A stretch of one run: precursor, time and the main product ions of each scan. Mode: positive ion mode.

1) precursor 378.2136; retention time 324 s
m/z (Th) | rel_int
97.0650 | 100
99.0444 | 86
110.1229 | 50
110.8689 | 39
111.0458 | 33
115.0755 | 50
123.0804 | 57
133.9871 | 35
141.0907 | 62
174.7941 | 45
195.0222 | 43
252.8004 | 45
262.0458 | 88
280.0594 | 48
297.8137 | 39
360.2443 | 53

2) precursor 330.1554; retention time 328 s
m/z (Th) | rel_int
130.0751 | 7
169.1019 | 14
186.0300 | 10
203.1465 | 4
207.1566 | 14
244.9604 | 4
253.0305 | 13
254.1157 | 5
267.0653 | 6
268.2151 | 7
269.2229 | 7
270.2627 | 48
271.1096 | 11
272.1562 | 5
285.8775 | 8
295.1701 | 11
311.9698 | 22
313.1021 | 100

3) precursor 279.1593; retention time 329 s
m/z (Th) | rel_int
149.0237 | 100
279.1583 | 6

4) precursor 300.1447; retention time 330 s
m/z (Th) | rel_int
99.1027 | 4
164.9977 | 4
168.0691 | 4
179.1541 | 3
185.1480 | 4
187.1975 | 3
199.2128 | 3
222.0593 | 3
224.9597 | 6
239.1805 | 3
240.0741 | 5
241.0667 | 8
241.9630 | 6
254.1613 | 5
264.1925 | 3
268.2345 | 3
282.1244 | 41
283.0916 | 100

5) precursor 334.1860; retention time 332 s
m/z (Th) | rel_int
97.0910 | 31
99.1016 | 12
101.0887 | 35
109.0525 | 20
111.0912 | 16
113.0758 | 31
115.1012 | 30
131.0835 | 9
149.0829 | 18
167.0677 | 13
169.1375 | 23
171.1074 | 19
257.1565 | 12
271.1386 | 11
274.1642 | 11
299.1104 | 33
316.1883 | 43
317.0736 | 100

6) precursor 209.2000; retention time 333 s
m/z (Th) | rel_int
97.0789 | 3
113.1300 | 3
135.1196 | 6
137.1287 | 2
139.1707 | 21
149.0140 | 51
152.1714 | 3
153.0824 | 6
163.1858 | 14
167.0758 | 47
181.2066 | 8
182.2079 | 21
191.1550 | 100

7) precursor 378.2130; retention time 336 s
m/z (Th) | rel_int
97.1055 | 18
101.1143 | 9
110.9407 | 13
112.9574 | 24
123.1389 | 20
141.1536 | 10
157.1458 | 23
183.1104 | 8
248.1719 | 18
293.0120 | 8
315.1540 | 10
318.0951 | 14
320.2912 | 11
320.9358 | 8
337.1563 | 7
342.9831 | 17
360.1003 | 100
361.1500 | 79

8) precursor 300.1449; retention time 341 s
m/z (Th) | rel_int
153.8928 | 1
169.0488 | 2
199.1444 | 1
209.2305 | 1
226.1349 | 1
237.1863 | 2
240.1522 | 3
241.0339 | 4
242.1364 | 3
254.2636 | 4
259.2632 | 1
264.0781 | 2
265.1203 | 2
268.2552 | 2
271.1510 | 1
282.1461 | 16
283.2005 | 43
300.1408 | 100

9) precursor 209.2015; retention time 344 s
m/z (Th) | rel_int
100.1375 | 9
109.1328 | 6
113.1416 | 7
121.1014 | 7
123.1520 | 3
133.1027 | 3
137.0738 | 5
145.1167 | 3
149.0371 | 53
151.1100 | 8
153.1655 | 8
163.0418 | 15
165.1807 | 3
166.1376 | 3
167.0875 | 45
177.0893 | 5
181.1803 | 4
191.0786 | 100

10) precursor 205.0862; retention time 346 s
m/z (Th) | rel_int
121.1420 | 5
135.1405 | 4
147.1347 | 9
149.1335 | 100
159.1674 | 7
161.1675 | 7
163.0832 | 15
164.0281 | 3
177.2155 | 11

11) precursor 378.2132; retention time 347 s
m/z (Th) | rel_int
97.1227 | 18
113.1551 | 20
115.0818 | 31
123.0885 | 17
141.0839 | 22
155.0886 | 15
156.9721 | 27
248.1837 | 22
292.9855 | 21
319.1103 | 20
320.2395 | 22
332.3153 | 18
333.9478 | 23
336.3306 | 14
337.1958 | 27
343.3119 | 20
360.2066 | 76
361.1528 | 100

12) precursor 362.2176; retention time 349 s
m/z (Th) | rel_int
95.0584 | 4
99.0420 | 12
101.1192 | 8
111.1352 | 7
113.0600 | 9
123.0400 | 7
157.1300 | 4
169.0781 | 4
232.0296 | 7
259.2018 | 5
260.1224 | 7
277.1642 | 5
285.1979 | 4
302.0523 | 7
303.0817 | 11
305.2247 | 4
327.2151 | 13
345.0318 | 100

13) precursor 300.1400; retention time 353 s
m/z (Th) | rel_int
166.0634 | 4
181.0915 | 4
185.0844 | 4
186.1086 | 3
200.2154 | 4
212.2173 | 8
213.2716 | 4
240.0638 | 13
241.0726 | 9
244.2646 | 3
245.0339 | 9
254.1198 | 12
264.2675 | 6
265.2352 | 11
272.1493 | 5
282.1863 | 44
283.1066 | 100
283.7433 | 10

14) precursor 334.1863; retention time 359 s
m/z (Th) | rel_int
97.0195 | 48
101.0099 | 58
109.1266 | 29
113.0778 | 33
115.1425 | 27
131.0952 | 22
141.1723 | 19
149.1446 | 19
155.1066 | 17
157.0956 | 15
167.1445 | 27
169.1325 | 38
171.1460 | 67
274.2643 | 21
275.0969 | 14
299.2520 | 14
316.0848 | 52
317.1281 | 100

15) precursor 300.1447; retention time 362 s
m/z (Th) | rel_int
154.0899 | 3
168.1309 | 5
199.0709 | 4
210.0758 | 4
212.0987 | 9
221.2543 | 3
225.1836 | 5
240.1596 | 5
241.0810 | 8
242.1102 | 15
246.1671 | 4
254.1445 | 7
255.3123 | 11
258.2383 | 6
259.0021 | 4
261.8699 | 3
282.1474 | 45
283.1377 | 100

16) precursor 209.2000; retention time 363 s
m/z (Th) | rel_int
99.1109 | 2
111.1223 | 2
113.1517 | 6
121.1450 | 3
123.1433 | 5
133.1663 | 3
139.1503 | 23
149.1245 | 46
151.1787 | 5
153.1878 | 6
163.1745 | 7
167.0281 | 42
173.2116 | 6
182.2326 | 26
191.1812 | 100

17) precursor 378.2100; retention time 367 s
m/z (Th) | rel_int
97.0642 | 76
99.0441 | 100
111.0801 | 33
115.0752 | 36
122.9422 | 31
123.0807 | 76
140.9790 | 32
141.0907 | 44
142.1002 | 39
170.0863 | 32
186.0470 | 32
261.0428 | 45
262.0482 | 83
280.0563 | 60
311.8552 | 36
348.1358 | 37
360.1134 | 48
360.2954 | 31

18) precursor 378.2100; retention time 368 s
m/z (Th) | rel_int
97.1066 | 25
99.0575 | 27
111.1036 | 11
112.9961 | 12
115.1272 | 18
123.0648 | 16
141.0522 | 20
157.1943 | 11
248.2143 | 40
261.1045 | 10
304.2512 | 12
315.2216 | 14
318.0927 | 32
319.3749 | 24
320.3189 | 21
343.2552 | 19
360.2648 | 100
361.1988 | 64

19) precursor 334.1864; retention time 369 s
m/z (Th) | rel_int
99.0630 | 18
101.1240 | 41
109.0790 | 16
113.0832 | 48
115.0454 | 25
123.1274 | 17
141.0756 | 17
149.1087 | 21
167.0556 | 20
169.1651 | 27
171.0927 | 44
204.1554 | 10
257.0908 | 11
274.2393 | 15
299.1351 | 21
316.3827 | 48
317.1838 | 100
334.1860 | 20

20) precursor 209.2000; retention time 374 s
m/z (Th) | rel_int
99.1088 | 2
100.1282 | 6
109.0910 | 2
113.1188 | 3
135.0986 | 7
137.1082 | 3
139.1067 | 14
149.0655 | 57
151.0344 | 7
153.1359 | 5
167.0537 | 40
181.2186 | 7
191.0756 | 100

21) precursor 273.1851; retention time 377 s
m/z (Th) | rel_int
175.1152 | 2
213.2292 | 3
215.0551 | 3
227.2183 | 6
229.0780 | 4
245.2327 | 4
255.1354 | 100
256.2637 | 15

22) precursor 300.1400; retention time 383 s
m/z (Th) | rel_int
126.1212 | 4
178.0958 | 4
212.2021 | 7
215.2076 | 6
221.8741 | 5
236.1519 | 8
240.0532 | 21
241.1343 | 7
242.1695 | 6
243.1330 | 4
254.2956 | 5
255.1558 | 4
264.1868 | 12
265.2626 | 8
271.8157 | 4
282.1379 | 51
283.1761 | 100
284.0991 | 12

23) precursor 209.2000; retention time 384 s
m/z (Th) | rel_int
100.1239 | 6
103.1128 | 2
109.1328 | 2
111.0228 | 4
131.1525 | 2
149.0366 | 72
151.1511 | 10
153.1506 | 12
163.1469 | 6
166.1938 | 5
167.1076 | 41
177.1483 | 2
181.1912 | 4
191.0256 | 100
192.1406 | 2

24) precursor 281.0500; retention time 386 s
m/z (Th) | rel_int
109.1024 | 5
123.1314 | 5
150.0548 | 7
151.0719 | 4
168.9923 | 9
181.1709 | 4
193.1404 | 8
197.1679 | 4
206.1894 | 15
207.1338 | 32
217.1565 | 5
221.2164 | 12
223.1655 | 12
235.2748 | 19
239.1507 | 6
245.1429 | 18
253.2135 | 9
263.1681 | 100

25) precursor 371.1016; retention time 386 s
m/z (Th) | rel_int
133.0858 | 3
149.0459 | 4
266.9995 | 65
268.9799 | 5
281.0522 | 10
285.0104 | 100
299.0619 | 6
339.0401 | 4
355.0706 | 80

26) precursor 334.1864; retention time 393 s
m/z (Th) | rel_int
95.1094 | 13
97.0597 | 60
99.0804 | 34
101.1290 | 46
109.1310 | 23
111.1136 | 14
115.1297 | 29
123.1396 | 15
149.1362 | 13
157.1598 | 15
167.0600 | 23
168.9697 | 39
171.1135 | 48
257.2174 | 18
275.1039 | 22
299.2302 | 27
316.2225 | 54
317.1483 | 100

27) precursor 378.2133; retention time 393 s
m/z (Th) | rel_int
99.0440 | 65
113.0593 | 28
115.0752 | 28
131.0717 | 35
141.0901 | 52
173.9181 | 29
177.1913 | 29
261.0445 | 51
262.0472 | 100
264.1536 | 28
280.0584 | 96
360.1108 | 50
360.2743 | 50
372.0741 | 30

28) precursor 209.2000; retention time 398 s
m/z (Th) | rel_int
95.1059 | 2
100.0816 | 5
121.1434 | 5
135.1525 | 5
139.0398 | 26
148.9991 | 52
151.1716 | 7
152.1067 | 2
153.1305 | 6
163.1174 | 8
166.2147 | 6
167.0985 | 40
177.1749 | 3
181.1131 | 10
191.0817 | 100

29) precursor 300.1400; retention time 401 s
m/z (Th) | rel_int
113.1229 | 4
194.1686 | 5
196.1168 | 5
238.9794 | 5
240.1439 | 14
241.2280 | 18
242.2508 | 4
245.2841 | 4
254.3022 | 7
255.2272 | 4
257.0732 | 6
258.0955 | 4
264.3181 | 8
268.2042 | 7
276.9359 | 4
282.2061 | 29
283.0985 | 100
283.9059 | 4

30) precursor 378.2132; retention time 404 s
m/z (Th) | rel_int
99.0825 | 18
113.1089 | 13
115.1089 | 22
123.1359 | 10
139.0574 | 11
141.0884 | 9
195.2202 | 15
248.0257 | 18
262.1054 | 10
292.9548 | 18
318.9499 | 11
320.0876 | 10
321.0435 | 8
337.0888 | 13
342.3643 | 9
360.2689 | 89
361.1871 | 54
378.2151 | 100

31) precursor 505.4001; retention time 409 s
m/z (Th) | rel_int
253.2111 | 10
371.2033 | 11
375.2132 | 13
385.2173 | 21
417.3312 | 18
421.0013 | 9
431.2773 | 9
443.3362 | 10
445.1636 | 37
446.0879 | 9
447.2789 | 47
448.1923 | 9
459.2970 | 11
462.0329 | 9
469.2607 | 32
487.1940 | 100
488.2504 | 42
489.1137 | 10

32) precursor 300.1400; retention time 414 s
m/z (Th) | rel_int
127.0990 | 4
141.0820 | 3
152.0679 | 4
159.1763 | 4
170.9250 | 5
172.1350 | 3
200.1637 | 3
210.2685 | 5
225.2062 | 3
240.1508 | 16
241.1303 | 15
242.0631 | 7
245.2600 | 5
256.0973 | 4
257.1884 | 4
264.2814 | 4
282.2506 | 43
283.1401 | 100

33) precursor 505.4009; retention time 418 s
m/z (Th) | rel_int
339.2075 | 9
385.0742 | 21
386.9762 | 10
389.2068 | 9
421.0020 | 28
431.3837 | 10
443.1994 | 9
445.1895 | 43
446.0518 | 16
447.2459 | 51
459.3209 | 9
460.4481 | 9
461.2206 | 19
462.5265 | 15
469.2971 | 26
470.3109 | 10
487.2855 | 100
488.2394 | 58

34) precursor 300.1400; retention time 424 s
m/z (Th) | rel_int
168.1013 | 2
182.0466 | 2
198.1609 | 2
212.1569 | 2
213.8911 | 1
236.2694 | 1
237.0863 | 1
240.1273 | 4
240.9861 | 2
242.1989 | 2
243.1411 | 2
259.1574 | 1
264.1411 | 3
270.0639 | 1
272.1969 | 1
282.1603 | 12
283.0928 | 29
300.1379 | 100

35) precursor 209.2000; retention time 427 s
m/z (Th) | rel_int
100.1320 | 12
113.1457 | 5
121.1436 | 2
149.0877 | 74
151.1915 | 13
163.1548 | 6
166.9937 | 52
181.2238 | 2
191.0829 | 100
192.0294 | 3

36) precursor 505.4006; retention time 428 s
m/z (Th) | rel_int
332.1526 | 7
375.1341 | 7
385.2529 | 14
389.1530 | 7
419.2128 | 8
420.0930 | 7
421.0674 | 13
429.2043 | 10
442.7592 | 9
445.2849 | 28
447.1409 | 38
459.2947 | 7
460.4796 | 8
461.7049 | 10
469.2175 | 12
487.3417 | 100
488.3444 | 46
489.1364 | 7

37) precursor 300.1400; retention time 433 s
m/z (Th) | rel_int
137.0207 | 3
168.1381 | 8
184.0485 | 4
189.2153 | 4
191.2115 | 3
205.1671 | 3
239.9672 | 15
241.0123 | 22
242.1089 | 8
254.2192 | 9
255.2263 | 5
258.9058 | 8
264.1913 | 8
272.1659 | 6
281.1449 | 7
282.1383 | 34
283.1394 | 100
290.8210 | 4

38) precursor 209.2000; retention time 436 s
m/z (Th) | rel_int
68.9956 | 2
100.1237 | 14
113.0641 | 4
123.0674 | 4
125.0975 | 2
133.1048 | 3
135.1215 | 4
139.1132 | 22
149.0489 | 61
152.1999 | 3
153.1779 | 9
163.1664 | 8
166.9746 | 47
177.1024 | 2
182.1779 | 30
191.0684 | 100

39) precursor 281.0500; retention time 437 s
m/z (Th) | rel_int
123.1464 | 6
148.9864 | 4
151.1233 | 9
153.0658 | 4
181.1357 | 5
195.2201 | 4
203.1957 | 6
205.0994 | 9
206.0681 | 12
207.1207 | 19
221.1588 | 14
223.0746 | 7
235.1105 | 11
237.1248 | 5
239.1483 | 4
245.1655 | 15
263.1595 | 100
264.2539 | 8

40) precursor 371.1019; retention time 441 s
m/z (Th) | rel_int
149.0451 | 6
266.9995 | 62
268.9788 | 4
281.0518 | 11
285.0103 | 100
299.0621 | 6
339.0388 | 4
355.0704 | 83

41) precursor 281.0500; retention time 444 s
m/z (Th) | rel_int
123.1486 | 10
168.2161 | 6
169.1057 | 6
179.1995 | 7
180.1581 | 4
193.0627 | 10
205.1147 | 6
206.0998 | 12
207.1196 | 40
220.9541 | 11
223.2320 | 12
235.2272 | 10
237.2270 | 4
239.1190 | 4
245.2181 | 17
253.1831 | 11
263.1411 | 100
264.1982 | 12

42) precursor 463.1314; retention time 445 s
m/z (Th) | rel_int
102.9235 | 61
103.1398 | 59
131.8494 | 71
147.8604 | 65
164.9220 | 74
173.1617 | 76
173.2149 | 57
176.7952 | 58
384.7323 | 67
445.3648 | 100
459.9635 | 73

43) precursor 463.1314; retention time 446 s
m/z (Th) | rel_int
193.2314 | 4
277.2678 | 4
291.1986 | 5
343.3083 | 6
351.2357 | 4
375.1923 | 8
378.1571 | 6
403.0676 | 32
405.0708 | 26
419.2793 | 7
427.4022 | 15
428.2836 | 5
431.3805 | 5
435.1852 | 6
444.3310 | 16
445.3419 | 100
446.2628 | 24
455.3224 | 8

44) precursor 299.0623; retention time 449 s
m/z (Th) | rel_int
139.0464 | 3
155.1373 | 3
199.1433 | 7
211.1778 | 8
217.2185 | 3
239.1153 | 11
243.0936 | 3
253.1877 | 11
255.1169 | 3
256.1254 | 3
257.2008 | 15
263.2278 | 11
265.2070 | 3
267.2360 | 4
281.2284 | 45
282.1611 | 13
283.0849 | 100
283.9799 | 3

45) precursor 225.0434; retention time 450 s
m/z (Th) | rel_int
105.0336 | 12
108.9044 | 7
109.1012 | 4
109.1309 | 4
123.0801 | 5
124.9998 | 3
137.0974 | 4
165.0546 | 7
165.0916 | 17
166.9576 | 100
167.0714 | 4
179.1070 | 15
183.1019 | 4
207.1029 | 9
209.0294 | 86
211.0083 | 11
212.1030 | 4
215.1879 | 3

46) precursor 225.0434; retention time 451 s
m/z (Th) | rel_int
125.1574 | 3
134.9774 | 2
139.0977 | 5
143.0874 | 4
147.1027 | 6
149.1847 | 7
155.1891 | 3
161.1416 | 7
164.1736 | 3
165.1150 | 30
179.1142 | 37
183.2256 | 19
193.1819 | 5
197.0922 | 16
207.1035 | 100
208.1507 | 5
209.0444 | 92
211.1029 | 13

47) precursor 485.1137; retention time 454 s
m/z (Th) | rel_int
208.9953 | 9
325.1101 | 9
353.0063 | 12
355.2414 | 10
359.2724 | 15
396.0616 | 10
397.1550 | 17
423.2169 | 11
424.2791 | 14
425.0884 | 44
426.1230 | 18
427.1642 | 24
440.9867 | 15
442.9675 | 13
449.1613 | 15
466.4431 | 39
467.3126 | 100
468.3000 | 31

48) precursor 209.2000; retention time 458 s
m/z (Th) | rel_int
121.1193 | 4
123.1325 | 5
125.1549 | 4
139.1727 | 24
149.0742 | 62
151.1474 | 7
153.1915 | 8
163.1062 | 7
167.1158 | 31
173.0943 | 2
177.1351 | 5
181.2214 | 4
182.2209 | 41
191.0334 | 100
192.0175 | 3

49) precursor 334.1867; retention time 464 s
m/z (Th) | rel_int
97.1153 | 35
99.1184 | 29
101.0581 | 35
109.1446 | 14
111.1513 | 24
113.0522 | 33
115.1277 | 29
149.0460 | 22
155.1905 | 14
157.0432 | 22
167.1139 | 25
169.1397 | 22
171.1029 | 28
271.2111 | 18
274.2182 | 16
274.9920 | 22
316.2119 | 45
317.1819 | 100

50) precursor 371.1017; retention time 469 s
m/z (Th) | rel_int
149.0451 | 7
266.9994 | 61
268.9787 | 5
281.0518 | 11
285.0103 | 100
299.0621 | 6
339.0405 | 3
355.0704 | 84

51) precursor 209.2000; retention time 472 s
m/z (Th) | rel_int
97.1184 | 2
111.0252 | 3
113.0474 | 4
135.0629 | 9
139.1158 | 32
149.0073 | 83
151.1499 | 5
163.1355 | 8
167.0834 | 39
177.1458 | 3
191.0930 | 100

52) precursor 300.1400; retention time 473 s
m/z (Th) | rel_int
97.1300 | 7
101.1189 | 4
136.0300 | 3
168.2039 | 4
170.0891 | 5
176.0585 | 3
212.1259 | 6
225.0775 | 8
240.2104 | 27
240.9966 | 10
254.0737 | 10
254.9463 | 7
256.1824 | 10
264.2673 | 3
268.1372 | 3
270.1205 | 4
282.0815 | 64
283.1035 | 100

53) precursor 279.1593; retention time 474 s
m/z (Th) | rel_int
149.0236 | 100
279.1559 | 4

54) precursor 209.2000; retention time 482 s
m/z (Th) | rel_int
99.1053 | 2
149.0234 | 49
151.1772 | 9
152.1914 | 4
153.1461 | 5
163.1511 | 11
165.1853 | 5
167.0145 | 45
177.1680 | 4
181.2266 | 10
182.2239 | 35
191.0872 | 100

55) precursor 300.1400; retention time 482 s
m/z (Th) | rel_int
139.0768 | 1
167.1509 | 1
169.0184 | 1
225.0897 | 1
240.0437 | 2
240.9722 | 2
242.1458 | 1
245.0484 | 1
254.2672 | 2
255.2581 | 1
256.0876 | 1
258.1522 | 2
264.8705 | 2
270.8260 | 2
272.3350 | 2
282.1233 | 13
283.0952 | 26
300.1406 | 100

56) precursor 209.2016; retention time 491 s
m/z (Th) | rel_int
100.0780 | 8
113.1372 | 2
121.1104 | 4
125.1232 | 2
139.1365 | 20
149.0138 | 57
152.1920 | 3
153.0636 | 5
165.9959 | 5
167.0530 | 41
168.0741 | 3
173.0825 | 4
177.1127 | 6
181.2357 | 4
191.1147 | 100

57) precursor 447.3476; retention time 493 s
m/z (Th) | rel_int
85.0880 | 21
99.0899 | 24
100.1319 | 6
141.0950 | 80
142.1345 | 41
149.0086 | 7
289.0653 | 62
290.1221 | 100
307.1806 | 16
308.1913 | 20
318.2477 | 4
388.1875 | 4
389.0864 | 8
390.9062 | 5
413.2522 | 9
430.1852 | 15
431.2429 | 23
439.9521 | 6

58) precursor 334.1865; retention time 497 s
m/z (Th) | rel_int
99.0421 | 23
101.0842 | 45
109.1503 | 29
111.1286 | 21
113.1037 | 49
115.1463 | 21
123.1498 | 13
141.1706 | 14
149.0602 | 20
155.0911 | 24
167.1643 | 24
169.1435 | 36
171.1641 | 42
249.2204 | 15
257.2370 | 15
275.1371 | 15
299.2336 | 18
317.2667 | 100

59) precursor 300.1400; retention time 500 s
m/z (Th) | rel_int
179.1917 | 5
198.9551 | 4
209.1053 | 5
211.1986 | 7
215.0394 | 8
237.2291 | 7
239.1480 | 5
240.1164 | 13
241.1899 | 11
242.0992 | 4
254.1404 | 9
255.2458 | 13
256.2119 | 6
265.2272 | 12
281.2023 | 4
282.1494 | 39
283.1302 | 100
284.0169 | 7

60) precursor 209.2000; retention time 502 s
m/z (Th) | rel_int
83.1104 | 2
98.9931 | 2
109.0854 | 6
121.1413 | 2
123.1314 | 2
135.1497 | 5
139.1297 | 16
148.9787 | 45
153.1915 | 5
163.1896 | 10
166.1758 | 3
167.0542 | 33
173.1382 | 5
181.2034 | 3
182.1996 | 36
191.0209 | 100
191.9514 | 3
209.2024 | 15

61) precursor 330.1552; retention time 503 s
m/z (Th) | rel_int
136.9816 | 7
169.0090 | 11
186.1058 | 37
207.1488 | 29
213.1146 | 8
225.1192 | 8
244.8996 | 9
253.1508 | 19
267.1276 | 16
268.2553 | 18
269.1465 | 11
270.2396 | 71
271.0990 | 16
272.1912 | 14
285.1137 | 7
295.2090 | 25
311.3438 | 11
313.2327 | 100

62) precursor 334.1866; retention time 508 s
m/z (Th) | rel_int
97.0511 | 26
99.0548 | 20
101.0493 | 44
109.0747 | 19
113.0908 | 22
115.1443 | 25
123.0839 | 22
149.1108 | 16
157.0650 | 11
167.1050 | 14
169.0543 | 22
171.1024 | 38
257.1792 | 16
274.1193 | 11
275.0035 | 15
299.1885 | 19
316.2322 | 36
317.1826 | 100

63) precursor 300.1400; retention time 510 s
m/z (Th) | rel_int
109.1282 | 4
123.0059 | 6
169.1357 | 5
170.1110 | 6
222.0992 | 4
225.1306 | 3
237.1658 | 3
240.0674 | 9
241.0136 | 4
242.2409 | 6
254.2212 | 4
257.1902 | 4
264.1260 | 8
265.1978 | 7
272.1638 | 6
282.2011 | 38
283.0914 | 100
292.1771 | 4

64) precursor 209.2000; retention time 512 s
m/z (Th) | rel_int
107.1357 | 2
135.1722 | 4
139.1355 | 18
149.0920 | 66
152.1198 | 4
153.1279 | 7
167.1460 | 44
173.1668 | 5
191.0842 | 100
192.1084 | 3

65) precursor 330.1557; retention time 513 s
m/z (Th) | rel_int
169.0981 | 8
186.0353 | 22
197.1767 | 6
207.1911 | 18
234.2868 | 6
253.2513 | 13
258.2768 | 7
267.2159 | 8
268.3094 | 9
269.2517 | 6
270.2854 | 33
271.1760 | 13
272.1353 | 15
287.0367 | 6
295.1415 | 13
311.3146 | 9
312.2332 | 33
313.1784 | 100

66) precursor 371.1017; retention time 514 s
m/z (Th) | rel_int
149.0451 | 6
266.9995 | 65
268.9789 | 4
281.0516 | 10
285.0103 | 100
299.0623 | 6
339.0387 | 3
355.0704 | 85

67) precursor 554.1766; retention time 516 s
m/z (Th) | rel_int
351.2412 | 7
371.0676 | 100
378.3062 | 7
465.2074 | 9
466.2965 | 9
469.2106 | 23
470.0487 | 8
491.3479 | 7
493.3715 | 10
494.2292 | 22
495.2751 | 12
496.0824 | 14
510.1002 | 6
517.1487 | 11
519.2029 | 25
535.5322 | 24
536.2564 | 39
537.2184 | 89

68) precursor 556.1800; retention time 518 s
m/z (Th) | rel_int
288.2589 | 3
371.2832 | 21
372.1488 | 11
373.1940 | 16
381.2137 | 4
471.1429 | 12
482.3966 | 4
495.5990 | 4
496.6966 | 11
497.4529 | 4
498.2181 | 7
498.8766 | 5
510.4214 | 4
513.3691 | 5
521.2998 | 5
537.2796 | 6
538.3607 | 26
539.4256 | 100

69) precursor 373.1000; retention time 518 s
m/z (Th) | rel_int
99.8547 | 2
132.0004 | 2
142.9622 | 3
149.0453 | 4
267.0002 | 16
267.9995 | 8
268.9966 | 63
270.9747 | 5
281.0530 | 3
282.0515 | 3
283.0482 | 8
283.2589 | 5
285.0102 | 24
286.0104 | 17
287.0074 | 100
301.0587 | 6
341.0367 | 5
357.0685 | 83

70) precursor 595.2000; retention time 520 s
m/z (Th) | rel_int
437.0194 | 8
476.8992 | 11
489.2961 | 9
507.3359 | 15
510.0398 | 11
511.0991 | 12
519.3350 | 11
532.1932 | 13
534.4498 | 19
535.2503 | 53
536.3058 | 14
537.2299 | 47
551.2650 | 11
558.9333 | 17
559.6968 | 8
577.1044 | 100
578.1595 | 12
579.0840 | 11

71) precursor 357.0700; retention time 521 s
m/z (Th) | rel_int
267.0080 | 29
267.9904 | 43
268.9675 | 100
269.9850 | 8
270.8350 | 5
285.1998 | 3
286.0732 | 10
287.0892 | 23
297.0608 | 3
339.2547 | 7
340.1794 | 5
341.0724 | 8

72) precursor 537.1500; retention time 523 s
m/z (Th) | rel_int
281.0716 | 19
349.2349 | 11
421.3571 | 12
437.2584 | 11
449.2304 | 21
451.9910 | 14
460.8538 | 12
463.1003 | 12
477.1152 | 61
479.2168 | 64
491.4189 | 13
493.0792 | 19
501.2260 | 15
504.1208 | 52
518.3251 | 15
519.2354 | 84
520.0899 | 100
528.1902 | 34

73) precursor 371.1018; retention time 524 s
m/z (Th) | rel_int
149.0451 | 6
266.9994 | 68
268.9786 | 4
281.0515 | 12
285.0103 | 100
299.0620 | 6
339.0393 | 3
355.0705 | 90

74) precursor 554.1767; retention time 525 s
m/z (Th) | rel_int
237.2981 | 4
246.1446 | 5
309.2576 | 3
314.9865 | 7
339.2267 | 4
371.0697 | 100
371.7134 | 6
439.1336 | 11
469.3521 | 7
478.2607 | 3
493.8672 | 7
494.8018 | 10
495.8918 | 8
510.2329 | 5
519.1860 | 15
534.0034 | 6
536.2805 | 21
537.2883 | 33

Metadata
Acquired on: LTQ Velos ETD
Sample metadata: run type: blank; method: LC-MS/MS lipidomics, positive mode
Title: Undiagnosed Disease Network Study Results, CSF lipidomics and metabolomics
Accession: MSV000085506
